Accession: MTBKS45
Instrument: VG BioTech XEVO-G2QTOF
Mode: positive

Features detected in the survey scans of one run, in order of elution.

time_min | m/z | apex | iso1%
4.65 | 171.148 | 3.0e2 | -
4.66 | 161.095 | 2.6e2 | -
4.66 | 502.173 | 6.4e2 | -
4.67 | 159.965 | 3.2e2 | -
4.67 | 158.004 | 3.9e2 | -
4.68 | 222.096 | 5.4e2 | -
4.68 | 182.985 | 4.1e2 | -
4.68 | 384.149 | 3.0e2 | -
4.68 | 191.140 | 2.6e2 | -
4.70 | 207.140 | 5.6e2 | -
4.70 | 541.189 | 3.8e2 | -
4.70 | 647.110 | 2.7e2 | -
4.71 | 192.067 | 5.0e2 | -
4.71 | 158.001 | 3.6e2 | -
4.71 | 576.188 | 5.1e2 | -
4.71 | 171.992 | 2.6e2 | -
4.71 | 647.126 | 5.3e2 | -
4.71 | 207.068 | 3.4e2 | -
4.71 | 541.189 | 3.1e2 | -
4.72 | 207.062 | 3.8e2 | -
4.72 | 182.981 | 2.8e2 | -
4.72 | 112.018 | 4.7e2 | -
4.72 | 154.990 | 4.2e2 | -
4.73 | 159.964 | 2.7e2 | -
4.75 | 169.978 | 2.9e2 | -
4.75 | 205.123 | 4.6e2 | -
4.75 | 113.963 | 2.6e2 | -
4.76 | 158.003 | 4.5e2 | -
4.76 | 236.168 | 3.5e2 | -
4.76 | 182.985 | 3.8e2 | -
4.76 | 465.100 | 2.8e2 | -
4.77 | 207.065 | 4.2e2 | -
4.77 | 159.966 | 3.1e2 | -
4.78 | 647.118 | 2.7e2 | -
4.78 | 647.132 | 2.8e2 | -
4.78 | 279.090 | 2.6e2 | -
4.78 | 154.991 | 3.0e2 | -
4.79 | 182.985 | 3.4e2 | -
4.79 | 199.990 | 3.4e2 | -
4.79 | 236.166 | 2.8e2 | -
4.80 | 171.991 | 4.0e2 | -
4.81 | 236.169 | 4.2e2 | -
4.82 | 199.986 | 3.6e2 | -
4.83 | 171.995 | 2.9e2 | -
4.83 | 207.068 | 2.6e2 | -
4.85 | 130.964 | 3.1e2 | -
4.85 | 171.991 | 3.0e2 | -
4.86 | 112.020 | 3.9e2 | -
4.86 | 236.169 | 3.2e2 | 21
4.86 | 154.988 | 2.7e2 | -
4.87 | 647.141 | 3.2e2 | -
4.87 | 169.977 | 3.6e2 | -
4.87 | 141.961 | 3.4e2 | -
4.88 | 191.143 | 3.8e2 | -
4.88 | 113.964 | 3.5e2 | -
4.88 | 207.066 | 3.4e2 | -
4.89 | 141.958 | 4.0e2 | -
4.89 | 575.172 | 3.3e2 | -
4.89 | 158.002 | 4.0e2 | -
4.89 | 209.155 | 3.2e2 | -
4.89 | 647.114 | 2.6e2 | -
4.90 | 179.108 | 2.8e2 | -
4.91 | 141.959 | 5.2e2 | -
4.91 | 182.983 | 4.0e2 | -
4.91 | 199.988 | 3.2e2 | -
4.91 | 647.127 | 2.9e2 | -
4.91 | 156.969 | 2.8e2 | -
4.92 | 649.285 | 5.7e2 | -
4.92 | 171.994 | 3.0e2 | -
4.92 | 649.298 | 2.7e2 | 46
4.92 | 112.017 | 5.0e2 | -
4.92 | 141.956 | 3.0e2 | -
4.92 | 154.992 | 2.8e2 | -
4.93 | 747.323 | 4.0e2 | -
4.93 | 236.169 | 4.0e2 | -
4.93 | 665.281 | 3.4e2 | 46
4.93 | 809.319 | 6.1e2 | -
4.93 | 370.126 | 4.6e2 | -
4.93 | 335.061 | 3.4e2 | -
4.94 | 351.111 | 3.9e2 | -
4.94 | 171.150 | 2.7e2 | -
4.94 | 793.326 | 4.6e2 | -
4.94 | 794.341 | 3.7e2 | -
4.94 | 231.049 | 3.3e2 | -
4.94 | 592.181 | 3.2e2 | -
4.94 | 809.333 | 4.9e2 | 43
4.95 | 128.950 | 4.8e2 | -
4.95 | 649.299 | 3.2e2 | -
4.95 | 199.984 | 2.8e2 | -
4.95 | 335.062 | 5.2e2 | -
4.96 | 457.200 | 4.9e2 | -
4.96 | 199.989 | 3.4e2 | -
4.97 | 171.995 | 2.8e2 | -
4.97 | 207.139 | 4.2e2 | -
4.97 | 158.003 | 3.4e2 | -
4.97 | 159.964 | 2.9e2 | -
4.97 | 236.167 | 3.1e2 | -
4.98 | 457.207 | 5.6e2 | 29
4.98 | 154.990 | 3.4e2 | -
4.98 | 182.986 | 3.4e2 | -
